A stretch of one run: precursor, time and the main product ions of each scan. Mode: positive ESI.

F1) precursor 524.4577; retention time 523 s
- TALL: 224.199; 242.211; 260.223; 524.460
- MEDIUM: 183.095; 225.204; 231.140; 239.166; 242.176; 243.167; 243.215; 261.235; 269.165; 279.227; 281.124; 297.270; 297.299; 323.289; 353.274; 429.191; 506.434; 506.456; 507.387; 507.467; 521.473; 522.394
- SHORT: 110.105; 299.133

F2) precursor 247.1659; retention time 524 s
- TALL: 124.088; 247.167

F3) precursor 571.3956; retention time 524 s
- TALL: 571.394
- MEDIUM: 97.103; 151.074; 195.146; 203.106; 230.248; 237.055; 256.205; 261.140; 289.140; 341.312; 374.301; 480.414; 569.436
- SHORT: 195.100; 210.160; 224.191; 230.143; 252.242; 257.219; 275.252; 291.193; 297.226; 297.276; 325.318; 413.359; 471.313; 503.349

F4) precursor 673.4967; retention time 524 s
- TALL: 671.488; 673.504
- MEDIUM: 117.093; 239.188; 243.211; 254.174; 261.118; 277.208; 295.221; 323.245; 323.286; 330.057; 333.207; 335.221; 353.245; 374.117; 383.248; 393.277; 393.313; 417.235; 418.243; 543.350; 586.430; 653.469; 655.502; 670.470; 670.555; 671.357

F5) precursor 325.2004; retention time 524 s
- TALL: 91.059; 224.244; 247.245; 277.177; 323.256; 323.291
- MEDIUM: 111.102; 161.128; 183.103; 189.102; 197.176; 205.190; 211.073; 265.224; 265.261; 275.095; 279.162; 289.188; 293.224; 322.743; 323.142; 323.192

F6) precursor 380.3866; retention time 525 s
- TALL: 97.069; 183.097; 184.171; 189.137; 212.204; 251.207; 285.248; 317.228; 317.272; 320.278; 327.246; 345.323; 363.204; 363.267; 378.285
- MEDIUM: 145.101; 170.154

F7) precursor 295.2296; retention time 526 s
- TALL: 119.081; 161.136; 171.123; 179.146; 277.213
- MEDIUM: 95.089; 107.082; 109.031; 123.115; 125.080; 149.132; 151.106; 158.160; 159.116; 165.124; 177.158; 189.081; 189.111; 213.097; 234.179; 243.225; 259.211; 262.705; 277.171; 278.211; 279.168; 279.233

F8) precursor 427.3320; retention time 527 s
- TALL: 171.090; 177.166; 213.150; 411.353
- MEDIUM: 88.112; 95.087; 108.081; 141.077; 172.080; 172.101; 179.181; 189.111; 199.144; 245.149; 247.138; 247.175; 253.181; 273.260; 297.248; 313.130; 327.231; 341.229; 343.302; 365.114; 391.330; 411.255; 425.393; 425.488

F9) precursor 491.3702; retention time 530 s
- TALL: 491.370
- MEDIUM: 213.144; 213.167; 235.135; 277.216
- SHORT: 105.075; 154.114; 197.180; 199.132; 211.133; 213.201; 214.151; 226.163; 254.191; 265.255; 275.184; 280.164; 297.281; 299.304; 321.280; 323.292; 332.258; 380.061; 393.270; 451.339; 475.340; 489.305; 489.334

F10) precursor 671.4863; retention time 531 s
- TALL: 323.301; 541.374; 653.454; 669.502; 671.481
- MEDIUM: 132.100; 167.068; 177.133; 192.187; 194.110; 235.150; 261.105; 294.147; 335.212; 360.194; 416.250; 425.300; 429.245; 431.315; 437.215; 444.284; 455.078; 542.343; 633.489; 656.526; 668.508; 669.444; 669.550

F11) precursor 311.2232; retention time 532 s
- TALL: 95.087; 97.088; 121.069; 293.220; 309.319
- MEDIUM: 96.083; 107.088; 111.114; 131.089; 139.140; 169.165; 173.088; 177.129; 179.178; 183.114; 211.083; 251.177; 275.178; 291.186

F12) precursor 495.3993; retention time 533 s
- TALL: 213.147; 323.292
- MEDIUM: 155.106; 213.105; 213.183; 214.152; 215.155; 224.197; 239.163; 321.280; 323.228; 493.373
- SHORT: 91.046; 100.109; 101.068; 110.106; 153.134; 183.128; 191.078; 211.131; 240.165; 242.220; 298.285; 306.211; 324.254; 324.302; 478.423; 493.312

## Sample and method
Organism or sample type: Homo sapiens
MS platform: maXis
Method: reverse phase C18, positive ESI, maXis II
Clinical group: deceased
Extract: 80% methanol
Treatment: decomposition of donor body outdoors
Material: skin swab
Study: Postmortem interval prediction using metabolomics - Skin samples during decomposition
